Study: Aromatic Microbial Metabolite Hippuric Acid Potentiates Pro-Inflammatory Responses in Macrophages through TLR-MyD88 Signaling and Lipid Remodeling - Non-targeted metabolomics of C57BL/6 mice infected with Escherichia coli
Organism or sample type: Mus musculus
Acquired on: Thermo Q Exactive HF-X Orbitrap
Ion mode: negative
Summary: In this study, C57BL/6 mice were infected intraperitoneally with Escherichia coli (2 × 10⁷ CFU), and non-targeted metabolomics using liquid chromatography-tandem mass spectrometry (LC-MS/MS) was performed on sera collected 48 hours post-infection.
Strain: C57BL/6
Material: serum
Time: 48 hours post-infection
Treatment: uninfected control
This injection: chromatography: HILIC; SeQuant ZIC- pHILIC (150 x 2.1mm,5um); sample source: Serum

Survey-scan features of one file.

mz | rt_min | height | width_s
314.8893 | 10.05 | 2.7e5 | 7
386.9558 | 10.05 | 2.4e5 | 5
254.9135 | 10.06 | 4.9e6 | 6
84.0091 | 10.06 | 3.3e6 | 23
236.9029 | 10.06 | 1.7e6 | 9
314.8803 | 10.06 | 1.5e6 | 5
89.0244 | 10.06 | 1.2e6 | 6
274.8725 | 10.06 | 7.8e5 | 6
201.9652 | 10.06 | 4.0e5 | 12
296.8696 | 10.06 | 3.3e5 | 6
255.9130 | 10.06 | 2.5e5 | 6
326.9889 | 10.08 | 7.4e5 | 7
394.8465 | 10.08 | 4.9e5 | 5
352.8904 | 10.08 | 3.0e5 | 7
198.9179 | 10.08 | 2.8e5 | 37
334.8799 | 10.10 | 3.1e6 | 10
101.0607 | 10.10 | 1.4e6 | 17
115.0036 | 10.10 | 9.0e5 | 5
197.8950 | 10.10 | 7.1e5 | 9
474.8132 | 10.10 | 3.1e5 | 9
414.8463 | 10.12 | 4.8e6 | 9
174.9567 | 10.12 | 4.2e6 | 16
390.9006 | 10.12 | 1.1e6 | 8
87.0451 | 10.12 | 1.0e6 | 19
314.9056 | 10.12 | 1.0e6 | 28
412.8826 | 10.12 | 8.2e5 | 16
205.0354 | 10.12 | 5.3e5 | 9
467.0915 | 10.12 | 2.8e5 | 10
488.8776 | 10.12 | 2.5e5 | 7
512.8233 | 10.14 | 2.1e6 | 8
158.9253 | 10.14 | 6.5e5 | 9
610.8007 | 10.14 | 6.3e5 | 8
196.9508 | 10.14 | 4.6e5 | 9
316.8691 | 10.14 | 3.4e5 | 10
80.9652 | 10.14 | 2.4e5 | 15
240.9945 | 10.16 | 5.7e5 | 12
436.8282 | 10.16 | 3.6e5 | 19
394.8560 | 10.16 | 2.6e5 | 37
93.0346 | 10.18 | 3.9e6 | 9
219.1755 | 10.18 | 3.8e6 | 12
